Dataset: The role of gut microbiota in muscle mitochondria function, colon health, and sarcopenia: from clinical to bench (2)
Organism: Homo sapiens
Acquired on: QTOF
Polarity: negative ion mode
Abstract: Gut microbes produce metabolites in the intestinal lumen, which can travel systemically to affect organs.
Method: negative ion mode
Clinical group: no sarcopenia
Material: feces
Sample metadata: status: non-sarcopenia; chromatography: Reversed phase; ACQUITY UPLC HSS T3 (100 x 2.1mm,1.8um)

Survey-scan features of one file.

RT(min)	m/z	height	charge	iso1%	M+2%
0.80	340.085	7.9e2	-	-	-
0.80	223.138	6.4e2	-	-	-
0.80	184.059	6.1e2	-	-	-
0.80	149.102	5.9e2	-	-	-
0.81	151.061	9.8e2	-	-	-
0.81	152.083	9.6e2	-	-	-
0.81	110.073	9.2e2	-	-	-
0.81	131.082	8.2e2	-	-	-
0.81	95.015	6.9e2	-	-	-
0.81	280.104	6.9e2	-	-	-
0.81	200.055	5.2e2	-	-	-
0.81	55.019	4.8e2	-	-	-
0.82	143.035	1.1e3	-	-	-
0.82	165.077	1.1e3	-	-	-
0.82	341.108	1.0e3	-	-	-
0.82	142.051	9.6e2	-	-	-
0.82	181.071	9.4e2	-	-	-
0.82	300.125	8.2e2	-	-	-
0.82	83.014	7.4e2	-	-	-
0.82	145.062	6.4e2	-	-	-
0.82	146.083	5.4e2	-	-	-
0.82	325.160	4.4e2	-	-	-
0.82	442.155	4.3e2	-	-	-
0.82	267.073	3.1e2	-	-	-
0.83	193.072	1.0e3	-	-	-
0.83	296.099	9.5e2	-	-	-
0.83	131.035	9.4e2	-	-	-
0.83	266.124	8.3e2	-	-	-
0.83	355.120	7.6e2	-	-	-
0.83	203.103	7.3e2	-	-	-
0.83	172.062	7.2e2	-	-	-
0.83	336.090	6.7e2	-	-	-
0.83	174.078	6.3e2	-	-	-
0.83	171.077	6.3e2	-	-	-
0.83	217.119	6.3e2	-	-	-
0.83	109.041	5.4e2	-	-	-
0.83	503.160	5.2e2	-	-	-
0.83	201.089	4.9e2	-	-	-
0.83	156.067	4.5e2	-	-	-
0.83	317.145	4.5e2	-	-	-
0.83	187.071	4.3e2	-	-	-
0.84	159.030	1.0e3	-	-	-
0.84	74.025	9.7e2	-	-	-
0.84	193.035	9.6e2	-	-	-
0.84	662.099	9.3e2	-	-	-
0.84	73.030	8.7e2	-	-	-
0.84	99.009	8.4e2	-	-	-
0.84	343.124	8.4e2	-	-	-
0.84	440.176	8.2e2	-	-	-
0.84	221.067	8.2e2	-	-	-
0.84	103.040	8.0e2	-	-	-
0.84	540.052	7.7e2	-	-	-
0.84	195.051	7.0e2	-	-	-
0.84	260.075	7.0e2	-	-	-
0.84	115.003	6.6e2	-	-	-
0.84	382.135	5.9e2	-	-	-
0.84	105.020	5.7e2	-	-	-
0.84	228.098	4.8e2	-	-	-
0.84	209.066	4.7e2	-	-	-
0.84	357.104	4.6e2	-	-	-
0.84	275.125	4.4e2	-	-	-
0.84	420.110	4.4e2	-	-	-
0.84	228.062	4.2e2	-	-	-
0.84	545.171	4.0e2	-	-	-
0.84	363.139	4.0e2	-	-	-
0.84	253.092	4.0e2	-	-	-
0.84	539.137	3.9e2	-	-	-
0.84	266.071	3.2e2	-	-	-
0.84	285.090	3.2e2	-	-	-
0.84	175.026	9.8e2	-	-	-
0.84	418.112	9.1e2	-	-	-
0.84	242.077	8.5e2	-	-	-
0.84	257.034	8.0e2	-	-	-
0.84	215.104	7.7e2	-	-	-
0.84	290.088	7.4e2	-	-	-
0.84	325.113	6.8e2	-	-	-
0.84	217.083	6.7e2	-	-	-
0.84	292.102	6.6e2	-	-	-
0.84	217.030	6.5e2	-	-	-
0.84	155.002	6.3e2	-	-	-
0.84	251.077	6.3e2	-	-	-
0.84	207.051	6.1e2	-	-	-
0.84	281.088	6.0e2	-	-	-
0.84	241.002	6.0e2	-	-	-
0.84	581.146	6.0e2	-	-	-
0.84	379.083	5.6e2	-	-	-
0.84	231.099	5.3e2	-	-	-
0.84	300.086	5.2e2	-	-	-
0.84	103.004	4.9e2	-	-	-
0.84	97.030	4.7e2	-	-	-
0.84	317.061	4.4e2	-	-	-
0.84	287.052	4.2e2	-	-	-
0.84	216.090	4.2e2	-	-	-
0.84	333.097	4.0e2	-	-	-
0.84	449.107	4.0e2	-	-	-
0.84	99.045	3.7e2	-	-	-
0.84	94.030	3.6e2	-	-	-
0.84	329.107	3.4e2	-	-	-
0.85	261.109	9.8e2	-	-	-
0.85	243.018	9.4e2	-	-	-
0.85	386.093	9.0e2	-	-	-
0.85	206.996	7.3e2	-	-	-
0.85	366.114	6.5e2	-	-	-
0.85	404.103	6.4e2	-	-	-
0.85	239.104	6.1e2	-	-	-
0.85	227.023	6.0e2	-	-	-
0.85	190.072	5.3e2	-	-	-
0.85	128.072	5.1e2	-	-	-
0.85	445.133	3.7e2	-	-	-
0.85	378.917	3.0e2	-	-	-
0.86	283.078	7.4e2	-	-	-
0.86	458.060	7.3e2	-	-	-
0.86	134.048	6.0e2	-	-	-
0.87	111.020	9.2e2	-	-	-
0.88	400.094	1.0e3	-	-	-
0.88	403.061	5.2e2	-	-	-
0.88	955.969	4.1e2	-	-	-
0.88	267.944	4.0e2	-	-	-
0.88	299.004	4.0e2	-	-	-
0.88	301.026	7.5e2	-	-	-
0.88	178.978	7.4e2	-	-	-
0.88	318.993	6.8e2	-	-	-
0.88	141.004	4.2e2	-	-	-
0.89	206.975	8.2e2	-	-	-
0.89	334.969	7.7e2	-	-	-
0.89	389.024	7.5e2	-	-	-
0.89	222.953	6.9e2	-	-	-
0.89	179.954	6.9e2	-	-	-
0.89	291.988	6.8e2	-	-	-
0.89	348.986	6.6e2	-	-	-
0.89	314.028	6.5e2	-	-	-
0.89	373.046	5.4e2	-	-	-
0.89	315.025	5.0e2	-	-	-
0.89	194.956	4.3e2	-	-	-
0.89	220.995	3.9e2	-	-	-
0.89	336.940	3.9e2	-	-	-
0.90	405.001	1.0e3	-	-	-
0.90	231.036	1.0e3	-	-	-
0.90	329.005	9.4e2	-	-	-
0.90	316.001	6.0e2	-	-	-
0.90	222.969	5.4e2	-	-	-
0.90	119.947	4.9e2	-	-	-
0.90	376.020	4.7e2	-	-	-
0.90	165.912	4.5e2	-	-	-
0.90	148.969	3.4e2	-	-	-
0.91	186.993	6.9e2	-	-	-
0.91	261.049	3.8e2	-	-	-
0.91	206.995	3.6e2	-	-	-
0.91	162.941	3.1e2	-	-	-
0.92	277.024	9.1e2	-	-	-
0.92	234.010	4.0e2	-	-	-
0.92	348.224	3.5e2	-	-	-
0.92	393.892	2.7e2	-	-	-
0.93	174.000	8.5e2	-	-	-
0.93	261.977	5.3e2	-	-	-
0.93	103.977	3.3e2	-	-	-
0.93	224.939	3.2e2	-	-	-
0.93	231.967	6.8e2	-	-	-
0.93	231.930	3.0e2	-	-	-
0.94	279.998	5.0e2	-	-	-
0.94	236.986	4.8e2	-	-	-
0.94	232.974	3.4e2	-	-	-
0.95	82.955	3.4e2	-	-	-
0.95	284.960	3.3e2	-	-	-
0.96	227.114	6.3e2	-	-	-
0.96	209.949	5.4e2	-	-	-
0.96	173.963	3.6e2	-	-	-
0.96	197.903	3.3e2	-	-	-
0.96	178.921	3.3e2	-	-	-
0.98	175.072	6.7e2	-	-	-
0.98	222.991	3.9e2	-	-	-
0.98	174.078	3.1e2	-	-	-
0.98	172.062	2.9e2	-	-	-
0.99	195.034	4.0e2	-	-	-
1.00	139.051	1.0e3	-	-	-
1.00	492.183	3.4e2	-	-	-
1.00	133.015	2.9e2	-	-	-
1.01	87.045	3.7e2	-	-	-
1.01	432.210	3.4e2	-	-	-
1.02	130.943	5.5e2	-	-	-
1.02	129.056	2.9e2	-	-	-
1.03	269.914	3.9e2	-	-	-
1.03	131.035	3.2e2	-	-	-
1.03	100.040	2.6e2	-	-	-
1.03	378.918	4.0e2	-	-	-
1.03	192.958	3.0e2	-	-	-
1.05	393.893	3.6e2	-	-	-
1.05	178.921	3.2e2	-	-	-
1.05	281.247	3.0e2	-	-	-
1.06	124.007	3.7e2	-	-	-
1.07	259.816	4.7e2	-	-	-
1.08	213.888	5.1e2	-	-	-
1.08	303.921	4.7e2	-	-	-
1.08	159.860	4.2e2	-	-	-
1.08	1036.992	2.8e2	-	-	-
1.08	215.886	4.5e2	-	-	-
1.08	955.967	3.5e2	-	-	-
1.09	179.841	8.6e2	-	-	-
1.09	177.845	6.0e2	-	-	-
1.09	384.934	3.9e2	-	-	-
1.09	129.867	3.3e2	-	-	-
1.10	201.802	9.6e2	-	-	-
1.10	209.949	8.0e2	-	-	-
1.10	122.894	6.3e2	-	-	-
1.10	157.863	6.0e2	-	-	-
1.10	158.847	5.9e2	-	-	-
1.10	170.884	5.3e2	-	-	-
1.11	178.834	1.1e3	-	-	-
1.11	983.990	3.6e2	-	-	-
1.11	168.887	2.9e2	-	-	-
1.12	497.117	8.6e2	-	-	-
1.12	301.104	8.5e2	-	-	-
1.12	458.060	8.1e2	-	-	-
1.12	662.101	7.1e2	-	-	-
1.12	540.052	6.6e2	-	-	-
1.12	97.960	6.4e2	-	-	-
1.12	128.036	3.7e2	-	-	-
1.12	115.004	3.5e2	-	-	-
1.12	215.103	3.4e2	-	-	-
1.13	160.062	1.0e3	-	-	-
1.13	462.146	9.3e2	-	-	-
1.13	261.109	9.3e2	-	-	-
1.13	82.954	8.8e2	-	-	-
1.13	122.025	8.6e2	-	-	-
1.13	78.035	8.0e2	-	-	-
1.13	435.127	7.5e2	-	-	-
1.13	204.087	6.1e2	-	-	-
1.13	174.078	5.7e2	-	-	-
1.13	323.097	5.7e2	-	-	-
1.13	177.040	4.8e2	-	-	-
1.13	92.026	4.7e2	-	-	-
1.13	133.015	4.3e2	-	-	-
1.13	113.025	4.0e2	-	-	-
1.14	306.057	1.0e3	-	-	-
1.14	279.038	8.4e2	-	-	-
1.14	112.041	7.5e2	-	-	-
1.14	131.035	3.7e2	-	-	-
1.14	492.184	3.5e2	-	-	-
1.14	115.041	3.1e2	-	-	-
1.15	195.033	8.3e2	-	-	-
1.15	189.957	6.6e2	-	-	-
1.15	249.978	6.4e2	-	-	-
1.15	337.043	5.2e2	-	-	-
1.17	168.047	9.8e2	-	-	-
1.17	206.996	4.7e2	-	-	-
1.17	247.962	4.2e2	-	-	-
1.18	553.186	5.4e2	-	-	-
1.18	258.949	3.8e2	-	-	-
1.18	152.035	3.5e2	-	-	-
1.18	214.987	3.7e2	-	-	-
1.19	103.040	8.4e2	-	-	-
1.19	142.051	7.1e2	-	-	-
1.19	131.035	4.2e2	-	-	-
1.20	266.078	8.5e2	-	-	-
1.20	100.040	4.5e2	-	-	-
1.20	224.104	4.0e2	-	-	-
1.20	99.045	3.0e2	-	-	-
1.21	216.909	4.8e2	-	-	-
1.21	1036.994	3.2e2	-	-	-
1.21	139.001	2.8e2	-	-	-
1.22	245.908	6.5e2	-	-	-
1.22	87.045	4.6e2	-	-	-
1.23	281.885	6.5e2	-	-	-
1.23	222.991	4.6e2	-	-	-
1.23	392.943	3.1e2	-	-	-
1.23	295.102	3.0e2	-	-	-
1.23	261.053	7.6e2	-	-	-
1.23	283.883	6.5e2	-	-	-
1.23	291.983	6.2e2	-	-	-
1.23	247.906	5.4e2	-	-	-
1.24	171.946	9.4e2	-	-	-
1.24	288.962	8.7e2	-	-	-
1.24	115.920	4.2e2	-	-	-
1.24	395.044	3.6e2	-	-	-
1.24	133.015	2.3e2	-	-	-
1.25	259.925	3.4e2	-	-	-
1.25	285.962	3.3e2	-	-	-
1.26	239.889	6.6e2	-	-	-
1.26	268.903	5.3e2	-	-	-
1.26	350.900	3.6e2	-	-	-
1.27	335.988	5.3e2	-	-	-
1.27	375.041	3.6e2	-	-	-
1.27	325.931	3.2e2	-	-	-
1.28	206.915	7.8e2	-	-	-
1.28	151.887	4.4e2	-	-	-
1.28	259.005	4.2e2	-	-	-
1.28	139.001	3.1e2	-	-	-
1.28	115.040	2.8e2	-	-	-
1.28	230.973	2.7e2	-	-	-
1.28	245.878	9.6e2	-	-	-
1.28	323.933	8.3e2	-	-	-
1.28	87.926	4.2e2	-	-	-
1.28	129.867	3.3e2	-	-	-
1.28	279.007	2.7e2	-	-	-
1.28	162.894	2.3e2	-	-	-
1.29	201.996	1.0e3	-	-	-
1.29	275.865	5.5e2	-	-	-
1.30	492.182	7.7e2	-	-	-
1.30	294.975	7.2e2	-	-	-
1.31	59.015	9.8e2	-	-	-
1.31	273.978	7.0e2	-	-	-
1.31	190.943	4.0e2	-	-	-
1.32	243.049	3.8e2	-	-	-
1.33	229.902	1.0e3	-	-	-
1.33	214.987	4.9e2	-	-	-
1.34	210.088	3.8e2	-	-	-
1.34	247.962	3.5e2	-	-	-
1.34	192.938	2.9e2	-	-	-
1.35	192.981	8.7e2	-	-	-
1.35	160.062	4.2e2	-	-	-
1.35	289.972	3.8e2	-	-	-
1.35	88.041	3.4e2	-	-	-
1.36	147.067	7.5e2	-	-	-
1.36	955.968	2.2e2	-	-	-
1.38	201.834	3.2e2	-	-	-
1.38	83.051	8.2e2	-	-	-
1.39	269.914	9.6e2	-	-	-
1.39	193.816	3.6e2	-	-	-
1.39	129.056	3.4e2	-	-	-
1.40	247.839	3.4e2	-	-	-
1.40	981.016	3.2e2	-	-	-
1.40	145.862	3.1e2	-	-	-
1.41	87.010	3.3e2	-	-	-
1.42	384.934	4.0e2	-	-	-
1.43	243.884	5.7e2	-	-	-
1.43	204.980	4.4e2	-	-	-
1.43	101.025	3.6e2	-	-	-
1.43	159.860	3.3e2	-	-	-
1.44	219.077	3.6e2	-	-	-
1.44	202.071	2.8e2	-	-	-
1.45	144.066	2.8e2	-	-	-
1.47	196.048	4.0e2	-	-	-
1.47	87.926	3.0e2	-	-	-
1.48	178.834	9.6e2	-	-	-
1.48	180.053	4.4e2	-	-	-
1.49	259.816	4.4e2	-	-	-
1.49	468.150	3.5e2	-	-	-
1.49	245.867	3.3e2	-	-	-
1.50	495.168	5.6e2	-	-	-
1.50	121.923	3.2e2	-	-	-
1.51	232.975	3.5e2	-	-	-
1.52	216.909	3.7e2	-	-	-
1.53	267.899	3.0e2	-	-	-
1.53	255.232	2.6e2	-	-	-
1.54	243.893	5.5e2	-	-	-
1.54	170.009	5.5e2	-	-	-
1.54	287.862	4.6e2	-	-	-
1.54	110.985	3.1e2	-	-	-
1.54	1036.991	2.9e2	-	-	-
1.54	146.939	2.5e2	-	-	-
1.55	245.114	9.8e2	-	-	-
1.55	217.883	7.7e2	-	-	-
1.55	211.072	6.9e2	-	-	-
1.55	251.863	6.8e2	-	-	-
1.55	253.861	5.1e2	-	-	-
1.55	285.865	4.9e2	-	-	-
1.55	200.863	4.6e2	-	-	-
1.55	275.907	3.8e2	-	-	-
1.55	182.046	3.6e2	-	-	-
1.55	202.860	3.3e2	-	-	-
1.55	263.976	2.5e2	-	-	-
1.56	188.093	5.5e2	-	-	-
1.56	239.932	4.8e2	-	-	-
1.57	184.885	5.2e2	-	-	-
1.57	568.235	4.2e2	-	-	-
1.58	245.868	3.8e2	-	-	-
1.59	167.882	3.9e2	-	-	-
1.59	178.951	3.0e2	-	-	-
1.60	181.036	6.2e2	-	-	-
1.60	166.911	2.7e2	-	-	-
1.61	955.968	2.5e2	-	-	-
1.62	186.856	5.1e2	-	-	-
1.62	197.032	3.4e2	-	-	-
1.62	185.875	4.6e2	-	-	-
1.62	167.908	3.9e2	-	-	-
1.63	198.907	3.8e2	-	-	-
1.63	186.883	3.5e2	-	-	-
1.64	195.933	5.0e2	-	-	-
1.64	243.892	4.7e2	-	-	-
1.64	232.975	3.7e2	-	-	-
1.65	245.895	4.2e2	-	-	-
1.66	130.944	6.6e2	-	-	-
1.66	203.886	5.6e2	-	-	-
1.66	299.942	3.4e2	-	-	-
1.67	165.913	8.0e2	-	-	-
1.67	297.947	5.7e2	-	-	-
1.67	121.923	3.2e2	-	-	-
1.67	267.940	3.2e2	-	-	-
1.67	254.949	3.2e2	-	-	-
1.68	222.830	7.9e2	-	-	-
1.70	222.952	5.7e2	-	-	-
1.70	250.983	4.0e2	-	-	-
1.71	302.066	9.2e2	-	-	-
1.72	390.953	5.6e2	-	-	-
1.72	326.110	5.2e2	-	-	-
1.72	201.124	3.3e2	-	-	-
1.72	293.873	5.5e2	-	-	-
1.72	291.877	4.6e2	-	-	-
1.72	161.045	3.0e2	-	-	-
1.73	103.921	1.1e3	-	-	-
